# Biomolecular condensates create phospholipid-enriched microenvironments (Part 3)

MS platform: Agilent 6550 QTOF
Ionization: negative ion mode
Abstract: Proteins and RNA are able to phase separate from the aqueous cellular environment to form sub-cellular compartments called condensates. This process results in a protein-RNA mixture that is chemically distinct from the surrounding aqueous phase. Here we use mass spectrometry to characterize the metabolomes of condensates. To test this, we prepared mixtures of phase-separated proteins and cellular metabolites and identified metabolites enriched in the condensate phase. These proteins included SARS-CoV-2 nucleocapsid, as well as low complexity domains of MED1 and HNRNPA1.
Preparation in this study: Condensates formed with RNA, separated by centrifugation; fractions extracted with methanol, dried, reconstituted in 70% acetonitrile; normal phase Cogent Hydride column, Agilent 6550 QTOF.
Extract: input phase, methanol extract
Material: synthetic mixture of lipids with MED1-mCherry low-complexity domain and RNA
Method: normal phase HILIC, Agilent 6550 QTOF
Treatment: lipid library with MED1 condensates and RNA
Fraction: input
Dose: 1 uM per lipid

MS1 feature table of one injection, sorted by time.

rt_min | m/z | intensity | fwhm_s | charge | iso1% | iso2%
23.60 | 233.080 | 3.0e4 | 156 | - | - | -
23.65 | 261.109 | 2.8e4 | 157 | - | - | -
23.75 | 121.031 | 1.9e4 | 28 | - | - | -
23.85 | 123.012 | 1.9e4 | 101 | - | - | -
23.95 | 612.208 | 2.1e4 | 87 | - | - | -
24.00 | 76.970 | 1.7e4 | 43 | - | - | -
24.10 | 269.139 | 1.4e4 | 4 | - | - | -
24.26 | 145.040 | 2.0e4 | 75 | - | - | -
24.26 | 303.181 | 1.7e4 | 15 | - | - | -
24.31 | 387.024 | 1.4e4 | 46 | - | - | -
24.36 | 265.144 | 1.3e4 | 35 | - | - | -
24.36 | 274.076 | 1.3e4 | 10 | - | - | -
24.55 | 261.074 | 1.3e4 | 11 | - | - | -
24.55 | 367.212 | 1.2e4 | 14 | - | - | -
24.59 | 262.069 | 2.2e4 | 98 | - | - | -
24.59 | 226.989 | 1.4e4 | 96 | - | - | -
24.68 | 247.094 | 3.2e4 | 107 | - | - | -
24.78 | 137.992 | 1.7e4 | 102 | - | - | -
24.84 | 373.009 | 1.5e4 | 77 | - | - | -
24.98 | 294.091 | 2.0e4 | 90 | - | - | -
24.98 | 129.056 | 1.1e4 | 11 | - | - | -
24.99 | 152.007 | 2.0e4 | 108 | - | - | -
25.17 | 256.978 | 1.1e4 | 37 | - | - | -
25.22 | 120.977 | 1.3e4 | 51 | - | - | -
25.31 | 76.970 | 9.7e3 | 25 | - | - | -
25.37 | 61.017 | 1.4e4 | 76 | - | - | -
25.37 | 391.007 | 9.1e3 | 27 | - | - | -
25.42 | 270.995 | 1.0e4 | 33 | - | - | -
25.49 | 167.019 | 1.4e4 | 84 | - | - | -
25.52 | 349.063 | 1.8e4 | 96 | - | - | -
25.52 | 134.993 | 9.8e3 | 21 | - | - | -
25.54 | 335.047 | 2.4e4 | 109 | - | - | -
25.59 | 130.994 | 7.8e3 | 19 | - | - | -
25.60 | 357.028 | 1.2e4 | 39 | - | - | -
25.60 | 286.969 | 5.4e3 | 14 | - | - | -
25.62 | 164.985 | 3.0e4 | 69 | - | - | -
25.62 | 193.014 | 1.2e4 | 12 | - | - | -
25.64 | 206.999 | 6.0e3 | 26 | - | - | -
25.65 | 663.135 | 8.9e3 | 18 | - | - | -
25.65 | 300.986 | 7.6e3 | 26 | - | - | -
25.67 | 178.004 | 1.6e4 | 39 | - | - | -
25.69 | 685.116 | 5.8e3 | 14 | - | - | -
25.69 | 707.099 | 5.3e3 | 11 | - | - | -
25.70 | 254.994 | 7.5e3 | 23 | - | - | -
25.70 | 649.119 | 5.1e3 | 13 | - | - | -
25.70 | 199.008 | 3.9e3 | 14 | - | - | -
25.72 | 163.988 | 1.6e4 | 45 | - | - | -
25.72 | 367.177 | 5.8e3 | 8 | - | - | -
25.74 | 179.000 | 3.1e4 | 60 | - | - | -
25.74 | 253.999 | 6.7e3 | 19 | - | - | -
25.74 | 370.990 | 4.3e3 | 7 | - | - | -
25.75 | 297.006 | 1.9e4 | 25 | - | - | -
25.75 | 641.153 | 8.7e3 | 22 | - | - | -
25.75 | 339.018 | 7.3e3 | 22 | - | - | -
25.75 | 157.090 | 6.0e3 | 16 | - | - | -
25.75 | 224.008 | 5.9e3 | 24 | - | - | -
25.75 | 165.985 | 4.9e3 | 12 | - | - | -
25.75 | 299.004 | 4.2e3 | 8 | - | - | -
25.75 | 166.022 | 4.0e3 | 8 | - | - | -
25.77 | 225.003 | 8.0e3 | 29 | - | - | -
25.77 | 157.088 | 7.4e3 | 13 | - | - | -
25.77 | 449.165 | 5.5e3 | 23 | - | - | -
25.77 | 283.009 | 4.6e3 | 11 | - | - | -
25.77 | 338.021 | 3.7e3 | 9 | - | - | -
25.79 | 208.992 | 2.1e4 | 37 | - | - | -
25.79 | 296.009 | 2.1e4 | 21 | - | - | -
25.79 | 210.988 | 7.4e3 | 26 | - | - | -
25.79 | 213.037 | 7.3e3 | 59 | - | - | -
25.79 | 295.155 | 7.3e3 | 19 | - | - | -
25.79 | 627.137 | 6.5e3 | 22 | - | - | -
25.79 | 356.171 | 4.8e3 | 22 | - | - | -
25.80 | 298.007 | 5.0e3 | 14 | - | - | -
25.80 | 102.064 | 4.2e3 | 7 | - | - | -
25.80 | 243.990 | 4.1e3 | 16 | - | - | -
25.80 | 294.015 | 4.0e3 | 10 | - | - | -
25.80 | 321.004 | 3.9e3 | 18 | - | - | -
25.80 | 336.021 | 3.1e3 | 8 | - | - | -
25.82 | 127.002 | 8.9e3 | 34 | - | - | -
25.82 | 251.009 | 7.3e3 | 11 | - | - | -
25.82 | 209.992 | 6.5e3 | 23 | - | - | -
25.82 | 269.006 | 6.3e3 | 43 | - | - | -
25.82 | 239.023 | 6.2e3 | 5 | - | - | -
25.82 | 314.007 | 3.4e3 | 7 | - | - | -
25.84 | 252.998 | 2.1e4 | 28 | - | - | -
25.84 | 309.027 | 1.7e4 | 21 | - | - | -
25.84 | 354.031 | 1.2e4 | 22 | - | - | -
25.84 | 355.027 | 1.0e4 | 22 | - | - | -
25.84 | 278.995 | 5.1e3 | 16 | - | - | -
25.85 | 310.024 | 3.4e4 | 20 | - | - | -
25.85 | 311.021 | 2.8e4 | 21 | - | - | -
25.85 | 252.003 | 1.8e4 | 24 | - | - | -
25.85 | 223.011 | 1.8e4 | 38 | - | - | -
25.85 | 207.995 | 1.5e4 | 30 | - | - | -
25.85 | 295.012 | 1.1e4 | 24 | - | - | -
25.85 | 701.090 | 4.2e3 | 10 | - | - | -
25.85 | 981.018 | 3.5e3 | 20 | - | - | -
25.85 | 337.017 | 3.4e3 | 11 | - | - | -
25.87 | 266.018 | 2.9e4 | 21 | - | - | -
25.87 | 222.011 | 1.6e4 | 29 | - | - | -
25.87 | 268.013 | 7.6e3 | 25 | - | - | -
25.87 | 322.005 | 3.9e3 | 10 | - | - | -
25.87 | 341.160 | 3.3e3 | 8 | - | - | -
25.89 | 267.014 | 3.1e4 | 24 | - | - | -
25.89 | 42.002 | 1.7e4 | 170 | - | - | -
25.89 | 353.033 | 9.2e3 | 21 | - | - | -
25.89 | 277.999 | 4.8e3 | 18 | - | - | -
25.89 | 293.014 | 4.6e3 | 13 | - | - | -
25.89 | 455.008 | 3.0e3 | 7 | - | - | -
25.90 | 233.043 | 2.3e4 | 21 | - | - | -
25.90 | 265.027 | 1.3e4 | 13 | - | - | -
25.90 | 605.155 | 7.4e3 | 22 | - | - | -
25.90 | 679.108 | 6.0e3 | 17 | - | - | -
25.92 | 308.035 | 5.7e3 | 22 | - | - | -
25.92 | 259.000 | 5.0e3 | 18 | - | - | -
25.92 | 463.182 | 4.6e3 | 17 | - | - | -
25.92 | 202.999 | 4.4e3 | 17 | - | - | -
25.92 | 146.013 | 4.3e3 | 12 | - | - | -
25.92 | 352.031 | 3.7e3 | 16 | - | - | -
25.92 | 279.050 | 3.5e3 | 6 | - | - | -
25.93 | 236.041 | 1.3e4 | 11 | - | - | -
25.93 | 191.035 | 1.1e4 | 12 | - | - | -
25.93 | 162.043 | 8.7e3 | 23 | - | - | -
25.93 | 665.093 | 4.7e3 | 15 | - | - | -
25.93 | 106.022 | 3.8e3 | 16 | - | - | -
25.93 | 197.118 | 3.5e3 | 6 | - | - | -
25.95 | 163.040 | 1.2e4 | 112 | - | - | -
25.95 | 215.042 | 7.8e3 | 11 | - | - | -
25.95 | 107.018 | 5.3e3 | 20 | - | - | -
25.95 | 346.170 | 2.9e3 | 9 | - | - | -
25.97 | 164.041 | 1.3e4 | 108 | - | - | -
25.97 | 717.063 | 4.1e3 | 11 | - | - | -
25.97 | 703.049 | 3.2e3 | 7 | - | - | -
25.97 | 447.038 | 3.0e3 | 11 | - | - | -
25.98 | 145.044 | 9.8e3 | 16 | - | - | -
25.98 | 695.083 | 8.5e3 | 9 | - | - | -
25.98 | 188.025 | 6.5e3 | 14 | - | - | -
26.00 | 103.024 | 1.8e4 | 24 | - | - | -
26.00 | 681.067 | 5.7e3 | 13 | - | - | -
26.00 | 755.021 | 3.6e3 | 5 | - | - | -
26.02 | 117.056 | 1.1e4 | 11 | - | - | -
26.02 | 212.137 | 7.0e3 | 42 | - | - | -
26.02 | 485.199 | 5.2e3 | 11 | - | - | -
26.02 | 719.023 | 4.1e3 | 7 | - | - | -
26.02 | 122.034 | 2.9e3 | 10 | - | - | -
26.03 | 436.980 | 8.4e3 | 15 | - | - | -
26.03 | 192.992 | 6.6e3 | 8 | - | - | -
26.03 | 353.194 | 5.6e3 | 17 | - | - | -
26.03 | 438.980 | 4.3e3 | 9 | - | - | -
26.03 | 770.996 | 4.2e3 | 6 | - | - | -
26.03 | 177.092 | 3.6e3 | 7 | - | - | -
26.03 | 359.169 | 3.4e3 | 6 | - | - | -
26.03 | 125.061 | 3.3e3 | 7 | - | - | -
26.03 | 756.977 | 3.0e3 | 6 | - | - | -
26.05 | 252.133 | 1.6e4 | 185 | - | - | -
26.05 | 237.147 | 1.6e4 | 173 | - | - | -
26.05 | 369.192 | 1.5e4 | 101 | 1 | 28 | -
26.05 | 281.157 | 1.4e4 | 19 | - | - | -
26.05 | 418.031 | 1.3e4 | 10 | - | - | -
26.05 | 339.181 | 1.3e4 | 104 | - | - | -
26.05 | 197.081 | 1.3e4 | 146 | - | - | -
26.05 | 395.243 | 1.2e4 | 36 | - | - | -
26.05 | 235.096 | 1.2e4 | 52 | - | - | -
26.05 | 655.421 | 1.1e4 | 15 | 1 | 45 | -
26.05 | 228.134 | 1.1e4 | 6 | - | - | -
26.05 | 367.176 | 1.1e4 | 17 | - | - | -
26.05 | 155.071 | 1.0e4 | 93 | - | - | -
26.05 | 254.147 | 1.0e4 | 36 | - | - | -
26.05 | 383.206 | 9.8e3 | 106 | - | - | -
26.05 | 279.160 | 9.6e3 | 102 | - | - | -
26.05 | 235.133 | 9.3e3 | 68 | - | - | -
26.05 | 283.058 | 9.2e3 | 6 | - | - | -
26.05 | 145.097 | 8.8e3 | 5 | - | - | -
26.05 | 295.180 | 8.1e3 | 14 | - | - | -
26.05 | 142.976 | 7.8e3 | 5 | - | - | -
26.05 | 198.041 | 7.8e3 | 10 | - | - | -
26.05 | 351.180 | 7.7e3 | 21 | - | - | -
26.05 | 236.103 | 7.7e3 | 51 | - | - | -
26.05 | 213.113 | 7.5e3 | 12 | - | - | -
26.05 | 368.215 | 7.5e3 | 63 | - | - | -
26.05 | 341.196 | 7.3e3 | 18 | - | - | -
26.05 | 249.114 | 7.2e3 | 22 | - | - | -
26.05 | 266.149 | 7.1e3 | 40 | - | - | -
26.05 | 270.143 | 7.0e3 | 35 | - | - | -
26.05 | 166.062 | 6.9e3 | 39 | - | - | -
26.05 | 168.030 | 6.9e3 | 29 | - | - | -
26.05 | 225.079 | 6.7e3 | 31 | - | - | -
26.05 | 243.151 | 6.4e3 | 25 | - | - | -
26.05 | 267.123 | 6.2e3 | 24 | - | - | -
26.05 | 101.024 | 6.1e3 | 21 | - | - | -
26.05 | 226.146 | 5.9e3 | 25 | - | - | -
26.05 | 266.112 | 5.5e3 | 14 | - | - | -
26.05 | 280.161 | 5.3e3 | 12 | - | - | -
26.05 | 285.990 | 5.2e3 | 24 | - | - | -
26.05 | 214.050 | 4.9e3 | 8 | - | - | -
26.05 | 169.087 | 4.8e3 | 8 | - | - | -
26.05 | 183.065 | 4.7e3 | 20 | - | - | -
26.05 | 279.125 | 4.5e3 | 16 | - | - | -
26.05 | 220.103 | 4.5e3 | 9 | - | - | -
26.05 | 313.165 | 4.4e3 | 9 | - | - | -
26.05 | 221.117 | 4.0e3 | 6 | - | - | -
26.05 | 308.159 | 3.5e3 | 7 | - | - | -
26.05 | 167.036 | 3.2e3 | 5 | - | - | -
26.05 | 205.123 | 3.1e3 | 5 | - | - | -
26.07 | 381.011 | 2.4e4 | 5 | - | - | -
26.07 | 404.951 | 2.0e4 | 5 | - | - | -
26.07 | 181.087 | 1.7e4 | 168 | - | - | -
26.07 | 265.180 | 1.5e4 | 158 | - | - | -
26.07 | 325.166 | 1.5e4 | 117 | - | - | -
26.07 | 179.071 | 1.4e4 | 119 | - | - | -
26.07 | 167.071 | 1.4e4 | 101 | - | - | -
26.07 | 229.012 | 1.3e4 | 6 | - | - | -
26.07 | 151.076 | 1.1e4 | 129 | - | - | -
26.07 | 209.082 | 1.1e4 | 40 | - | - | -
26.07 | 297.170 | 1.1e4 | 91 | - | - | -
26.07 | 227.093 | 9.9e3 | 92 | - | - | -
26.07 | 271.032 | 9.1e3 | 6 | - | - | -
26.07 | 388.979 | 8.1e3 | 12 | - | - | -
26.07 | 345.053 | 7.9e3 | 10 | - | - | -
26.07 | 347.129 | 7.8e3 | 5 | - | - | -
26.07 | 203.034 | 7.7e3 | 30 | - | - | -
26.07 | 255.124 | 7.4e3 | 41 | - | - | -
26.07 | 238.996 | 7.3e3 | 9 | - | - | -
26.07 | 478.988 | 7.3e3 | 5 | - | - | -
26.07 | 283.118 | 7.0e3 | 27 | - | - | -
26.07 | 368.996 | 6.9e3 | 5 | - | - | -
26.07 | 299.149 | 6.8e3 | 32 | - | - | -
26.07 | 253.107 | 6.6e3 | 11 | - | - | -
26.07 | 267.087 | 6.6e3 | 32 | - | - | -
26.07 | 285.169 | 6.5e3 | 46 | - | - | -
26.07 | 138.020 | 6.1e3 | 26 | - | - | -
26.07 | 327.181 | 6.0e3 | 23 | - | - | -
26.07 | 282.106 | 5.8e3 | 28 | - | - | -
26.07 | 341.161 | 5.6e3 | 8 | - | - | -
26.07 | 383.015 | 5.3e3 | 6 | - | - | -
26.07 | 213.076 | 5.2e3 | 20 | - | - | -
26.07 | 321.119 | 5.0e3 | 8 | - | - | -
26.07 | 734.999 | 4.4e3 | 5 | - | - | -
26.07 | 183.139 | 4.3e3 | 20 | - | - | -
26.07 | 128.999 | 4.3e3 | 5 | - | - | -
26.08 | 399.200 | 1.7e4 | 166 | - | - | -
26.08 | 673.100 | 1.5e4 | 11 | - | - | -
26.08 | 416.199 | 1.3e4 | 77 | - | - | -
26.08 | 295.156 | 1.1e4 | 128 | - | - | -
26.08 | 231.140 | 8.6e3 | 65 | - | - | -
26.08 | 398.203 | 8.2e3 | 21 | - | - | -
26.08 | 413.204 | 6.7e3 | 24 | - | - | -
26.08 | 103.039 | 6.6e3 | 22 | - | - | -
26.08 | 165.092 | 5.8e3 | 24 | - | - | -
26.10 | 351.021 | 1.7e4 | 36 | - | - | -
26.10 | 659.086 | 1.3e4 | 16 | - | - | -
26.10 | 365.035 | 9.6e3 | 35 | - | - | -
26.10 | 347.168 | 9.3e3 | 38 | - | - | -
26.10 | 428.214 | 7.7e3 | 38 | - | - | -
26.10 | 649.159 | 7.3e3 | 17 | - | - | -
26.10 | 173.081 | 7.0e3 | 43 | - | - | -
26.12 | 635.144 | 2.5e4 | 25 | 1 | 21 | -
26.12 | 222.020 | 8.7e3 | 50 | - | - | -
26.12 | 176.999 | 8.5e3 | 7 | - | - | -
26.12 | 287.036 | 7.8e3 | 12 | - | - | -
26.12 | 281.041 | 7.3e3 | 33 | - | - | -
26.12 | 987.172 | 6.4e3 | 7 | - | - | -
26.12 | 200.174 | 5.5e3 | 11 | - | - | -
26.12 | 101.006 | 5.5e3 | 20 | - | - | -
26.12 | 161.936 | 5.4e3 | 6 | - | - | -
26.12 | 283.264 | 4.7e3 | 25 | - | - | -
26.13 | 657.126 | 1.7e4 | 31 | - | - | -
26.13 | 351.046 | 1.0e4 | 33 | - | - | -
26.13 | 391.173 | 6.4e3 | 42 | - | - | -
26.13 | 323.004 | 5.1e3 | 6 | - | - | -
26.15 | 622.132 | 1.0e4 | 57 | 1 | 55 | -
26.15 | 949.217 | 6.6e3 | 13 | - | - | -
26.15 | 81.071 | 4.9e3 | 18 | - | - | -
26.17 | 643.111 | 2.3e4 | 56 | 1 | 25 | -
26.17 | 120.035 | 1.1e4 | 153 | - | - | -
26.17 | 304.116 | 5.2e3 | 28 | - | - | -
26.18 | 205.023 | 8.2e3 | 37 | - | - | -
26.18 | 408.992 | 6.1e3 | 31 | - | - | -
26.18 | 225.001 | 5.6e3 | 9 | - | - | -
26.20 | 157.089 | 1.1e4 | 113 | - | - | -
26.20 | 971.198 | 8.5e3 | 26 | - | - | -
26.20 | 179.014 | 7.8e3 | 33 | - | - | -
26.20 | 973.158 | 7.2e3 | 20 | - | - | -
26.20 | 216.068 | 6.3e3 | 9 | - | - | -
26.20 | 679.107 | 5.7e3 | 7 | - | - | -
26.22 | 192.033 | 2.6e4 | 68 | - | - | -
26.22 | 167.016 | 6.6e3 | 14 | - | - | -
26.23 | 213.149 | 6.9e3 | 35 | - | - | -
26.25 | 115.040 | 9.7e3 | 89 | - | - | -
26.25 | 254.996 | 7.1e3 | 23 | - | - | -
26.25 | 251.015 | 6.5e3 | 12 | - | - | -
26.27 | 332.041 | 9.6e3 | 64 | - | - | -
26.27 | 204.033 | 7.3e3 | 28 | - | - | -
26.27 | 139.998 | 6.3e3 | 17 | - | - | -
26.28 | 328.084 | 1.0e4 | 72 | - | - | -
26.28 | 249.036 | 7.8e3 | 17 | - | - | -
26.28 | 285.077 | 6.2e3 | 20 | - | - | -
26.28 | 203.946 | 5.9e3 | 14 | - | - | -
26.30 | 326.990 | 1.0e4 | 66 | - | - | -
26.32 | 192.016 | 1.5e4 | 20 | - | - | -
26.32 | 289.299 | 5.7e3 | 7 | - | - | -
26.33 | 287.035 | 8.2e3 | 19 | - | - | -
26.35 | 957.183 | 1.4e4 | 90 | - | - | -
26.35 | 343.004 | 7.0e3 | 9 | - | - | -
26.35 | 333.037 | 6.1e3 | 22 | - | - | -
26.35 | 320.059 | 5.9e3 | 18 | - | - | -
26.36 | 157.061 | 8.8e3 | 32 | - | - | -
26.36 | 255.194 | 5.7e3 | 5 | - | - | -
26.38 | 935.201 | 1.8e4 | 162 | 1 | 37 | -
26.38 | 193.011 | 1.8e4 | 10 | - | - | -
26.38 | 247.041 | 6.8e3 | 14 | - | - | -
26.40 | 297.006 | 1.3e4 | 127 | - | - | -
26.40 | 235.161 | 1.1e4 | 120 | - | - | -
26.40 | 326.996 | 9.4e3 | 18 | - | - | -
26.40 | 147.030 | 8.8e3 | 71 | - | - | -
26.40 | 87.008 | 8.1e3 | 37 | - | - | -
26.40 | 339.017 | 7.0e3 | 37 | - | - | -
26.41 | 642.155 | 6.1e3 | 17 | - | - | -
26.43 | 145.038 | 1.9e4 | 17 | - | - | -
26.43 | 335.046 | 1.6e4 | 163 | - | - | -
26.43 | 350.052 | 1.4e4 | 139 | - | - | -
26.43 | 296.009 | 1.2e4 | 118 | - | - | -
26.45 | 345.151 | 8.0e3 | 47 | - | - | -
26.45 | 211.098 | 7.4e3 | 56 | - | - | -
26.45 | 115.004 | 7.2e3 | 32 | - | - | -
26.46 | 349.058 | 1.4e4 | 149 | - | - | -
26.46 | 367.177 | 8.1e3 | 23 | - | - | -
26.46 | 295.180 | 8.1e3 | 27 | - | - | -
26.48 | 208.995 | 1.0e4 | 79 | - | - | -
26.48 | 100.012 | 7.8e3 | 47 | - | - | -
26.50 | 280.041 | 7.1e3 | 41 | - | - | -
26.50 | 431.089 | 6.9e3 | 18 | - | - | -
26.50 | 179.010 | 6.9e3 | 8 | - | - | -
26.50 | 216.068 | 6.7e3 | 7 | - | - | -
26.51 | 348.057 | 6.8e3 | 31 | - | - | -
26.53 | 633.186 | 1.3e4 | 124 | - | - | -
26.53 | 420.109 | 9.3e3 | 71 | - | - | -
26.53 | 259.002 | 7.9e3 | 41 | - | - | -
26.55 | 340.010 | 1.3e4 | 156 | - | - | -
26.55 | 196.026 | 9.7e3 | 94 | - | - | -
26.55 | 143.035 | 7.0e3 | 39 | - | - | -
26.55 | 255.124 | 6.4e3 | 5 | - | - | -
26.56 | 115.076 | 1.0e4 | 119 | - | - | -
26.58 | 203.035 | 8.3e3 | 21 | - | - | -
26.58 | 208.032 | 7.5e3 | 33 | - | - | -
26.60 | 142.995 | 1.0e4 | 87 | - | - | -
26.63 | 226.993 | 1.4e4 | 86 | - | - | -
26.63 | 230.988 | 8.2e3 | 56 | - | - | -
26.65 | 161.020 | 7.9e3 | 43 | - | - | -
26.66 | 192.016 | 1.7e4 | 16 | - | - | -
26.66 | 113.989 | 8.9e3 | 64 | - | - | -
26.68 | 179.016 | 7.6e3 | 11 | - | - | -
26.68 | 636.084 | 6.5e3 | 11 | - | - | -
26.70 | 145.014 | 1.0e4 | 12 | - | - | -
26.70 | 154.063 | 8.9e3 | 80 | - | - | -
26.70 | 206.015 | 8.3e3 | 49 | - | - | -
26.70 | 407.090 | 7.7e3 | 17 | - | - | -
26.70 | 211.098 | 7.2e3 | 13 | - | - | -
26.73 | 465.112 | 8.0e3 | 43 | - | - | -
26.73 | 249.035 | 7.7e3 | 8 | - | - | -
26.73 | 165.019 | 7.5e3 | 8 | - | - | -
26.75 | 276.168 | 9.2e3 | 76 | - | - | -
26.76 | 326.994 | 1.0e4 | 45 | - | - | -
26.76 | 547.149 | 7.7e3 | 8 | - | - | -
26.78 | 193.011 | 1.9e4 | 6 | - | - | -
26.78 | 463.117 | 8.6e3 | 59 | - | - | -
26.80 | 303.054 | 1.4e4 | 166 | - | - | -
26.80 | 207.010 | 1.0e4 | 80 | - | - | -
26.80 | 351.047 | 7.4e3 | 7 | - | - | -
26.81 | 445.106 | 8.4e3 | 55 | - | - | -
26.83 | 223.013 | 9.2e3 | 48 | - | - | -
26.84 | 203.034 | 8.8e3 | 11 | - | - | -
26.84 | 464.115 | 8.6e3 | 67 | - | - | -
26.84 | 259.079 | 8.2e3 | 49 | - | - | -
26.84 | 431.090 | 8.0e3 | 17 | - | - | -
26.84 | 636.085 | 7.3e3 | 7 | - | - | -
26.86 | 294.984 | 1.1e4 | 124 | - | - | -
26.86 | 955.224 | 9.7e3 | 72 | - | - | -
26.86 | 248.040 | 8.8e3 | 60 | - | - | -
26.89 | 192.030 | 2.3e4 | 9 | - | - | -
26.89 | 55.018 | 8.9e3 | 72 | - | - | -
26.89 | 316.044 | 7.3e3 | 9 | - | - | -
26.91 | 180.991 | 9.8e3 | 98 | - | - | -
26.91 | 407.090 | 7.0e3 | 5 | - | - | -
26.93 | 933.243 | 1.3e4 | 124 | - | - | -
26.93 | 129.092 | 1.2e4 | 131 | - | - | -
26.93 | 205.023 | 8.4e3 | 7 | - | - | -
26.96 | 325.196 | 8.7e3 | 78 | - | - | -
26.99 | 208.142 | 1.4e4 | 171 | - | - | -
26.99 | 275.056 | 1.0e4 | 74 | - | - | -
27.01 | 308.999 | 9.3e3 | 92 | - | - | -
27.01 | 431.090 | 8.0e3 | 17 | - | - | -
27.01 | 87.009 | 7.8e3 | 9 | - | - | -
27.06 | 193.011 | 1.8e4 | 6 | - | - | -
27.06 | 309.035 | 1.1e4 | 82 | - | - | -
27.08 | 192.034 | 2.5e4 | 54 | - | - | -
27.08 | 202.999 | 8.9e3 | 65 | - | - | -
27.09 | 209.154 | 9.9e3 | 108 | - | - | -
27.09 | 212.982 | 9.8e3 | 93 | - | - | -
27.09 | 230.988 | 7.9e3 | 9 | - | - | -
27.11 | 159.066 | 1.4e4 | 161 | - | - | -
